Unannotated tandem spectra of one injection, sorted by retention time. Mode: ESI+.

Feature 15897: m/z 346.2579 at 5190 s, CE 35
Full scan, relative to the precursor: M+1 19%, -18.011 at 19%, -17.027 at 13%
ion 109.0490: 13; ion 137.0437: 8; ion 147.1720: 17; ion 147.9058: 9; ion 149.0516: 9; ion 154.9232: 16; ion 180.9657: 18; ion 193.1501: 10; ion 234.1602: 11; ion 235.2025: 10; ion 251.2412: 20; ion 253.1141: 19; ion 254.7840: 15; ion 275.1607: 8; ion 279.1764: 70; ion 297.0644: 25; ion 310.1726: 45; ion 311.0757: 16; ion 314.8852: 11; ion 323.0179: 10; ion 328.0438: 100; ion 329.0195: 31.

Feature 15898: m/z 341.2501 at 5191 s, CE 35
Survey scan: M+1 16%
ion 247.2571: 3; ion 301.3005: 8; ion 307.2707: 7; ion 325.2961: 100.

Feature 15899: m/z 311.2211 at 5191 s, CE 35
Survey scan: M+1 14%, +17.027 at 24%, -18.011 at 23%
ion 180.9412: 4; ion 182.9626: 4; ion 211.1457: 8; ion 253.2183: 5; ion 265.0747: 5; ion 275.2229: 14; ion 293.2001: 100.

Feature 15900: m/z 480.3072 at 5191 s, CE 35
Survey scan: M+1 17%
ion 339.2896: 100; ion 445.9934: 7; ion 448.5199: 4; ion 462.4467: 6; ion 463.2477: 8.

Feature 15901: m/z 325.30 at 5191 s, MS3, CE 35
ion 92.1093: 8; ion 129.0779: 5; ion 131.0515: 8; ion 135.1189: 4; ion 137.2496: 13; ion 153.0007: 4; ion 156.9481: 10; ion 184.9700: 13; ion 191.4572: 5; ion 197.1129: 4; ion 211.2639: 3; ion 229.1662: 4; ion 230.9243: 4; ion 236.9819: 5; ion 247.2600: 41; ion 248.8540: 8; ion 249.4825: 8; ion 255.0637: 4; ion 283.3523: 10; ion 289.3803: 7; ion 297.2418: 11; ion 307.3199: 100.

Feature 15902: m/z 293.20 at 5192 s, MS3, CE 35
ion 84.9773: 5; ion 96.8168: 3; ion 123.2184: 3; ion 130.9833: 4; ion 149.1078: 5; ion 153.1691: 7; ion 154.9357: 12; ion 166.9232: 8; ion 169.1049: 4; ion 177.2611: 10; ion 183.3584: 5; ion 192.9813: 10; ion 197.2863: 6; ion 209.1978: 22; ion 221.1475: 4; ion 229.2393: 7; ion 231.1073: 4; ion 235.2708: 40; ion 237.2773: 5; ion 251.1592: 12; ion 275.3198: 100.

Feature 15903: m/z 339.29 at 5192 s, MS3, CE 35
ion 125.1617: 48; ion 247.4529: 100.

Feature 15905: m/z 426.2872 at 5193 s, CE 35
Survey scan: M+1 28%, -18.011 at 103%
ion 145.0134: 4; ion 157.0592: 12; ion 161.2122: 4; ion 171.0168: 4; ion 187.1267: 10; ion 226.1741: 7; ion 228.0632: 11; ion 263.1776: 8; ion 304.2403: 3; ion 312.8756: 4; ion 332.2358: 6; ion 343.2286: 10; ion 357.3671: 13; ion 362.3732: 5; ion 367.9939: 9; ion 376.2024: 9; ion 377.2333: 13; ion 380.4279: 16; ion 385.0743: 4; ion 391.4501: 17; ion 408.1957: 100; ion 409.0925: 16.

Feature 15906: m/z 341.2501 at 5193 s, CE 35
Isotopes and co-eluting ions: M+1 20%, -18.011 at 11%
ion 301.2693: 7; ion 307.1245: 5; ion 312.1174: 4; ion 325.2341: 100.

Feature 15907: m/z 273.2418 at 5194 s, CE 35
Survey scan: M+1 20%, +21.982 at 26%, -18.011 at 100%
ion 106.9949: 7; ion 108.8760: 9; ion 144.9063: 8; ion 171.1372: 9; ion 215.0707: 20; ion 217.1438: 7; ion 227.2819: 16; ion 231.2420: 9; ion 232.9069: 7; ion 237.0519: 28; ion 245.1455: 13; ion 254.9778: 100.

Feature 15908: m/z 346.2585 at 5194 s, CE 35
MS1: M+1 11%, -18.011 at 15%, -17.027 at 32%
ion 99.0823: 11; ion 140.8932: 18; ion 154.9160: 19; ion 168.9405: 19; ion 185.0530: 12; ion 207.1351: 13; ion 210.8904: 10; ion 231.1622: 18; ion 239.1735: 15; ion 251.2544: 14; ion 261.1199: 9; ion 275.2446: 24; ion 279.3441: 54; ion 289.8052: 13; ion 293.3438: 23; ion 297.1788: 15; ion 310.2163: 47; ion 315.0668: 11; ion 327.3083: 46; ion 328.2631: 100; ion 329.1244: 54; ion 336.9704: 19.

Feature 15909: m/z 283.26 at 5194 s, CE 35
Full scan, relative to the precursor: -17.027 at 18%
ion 96.9946: 4; ion 135.1363: 6; ion 163.0863: 5; ion 165.1202: 3; ion 171.0626: 3; ion 213.1529: 7; ion 223.1486: 4; ion 225.1927: 7; ion 226.9893: 6; ion 237.2407: 3; ion 239.2715: 4; ion 247.2434: 23; ion 265.2591: 100.

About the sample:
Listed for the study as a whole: food metagenome, blank sample
MS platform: LTQ-FT (Thermo Fisher Scientific)
Sample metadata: food: Yogurt; organism: food metagenome
Project: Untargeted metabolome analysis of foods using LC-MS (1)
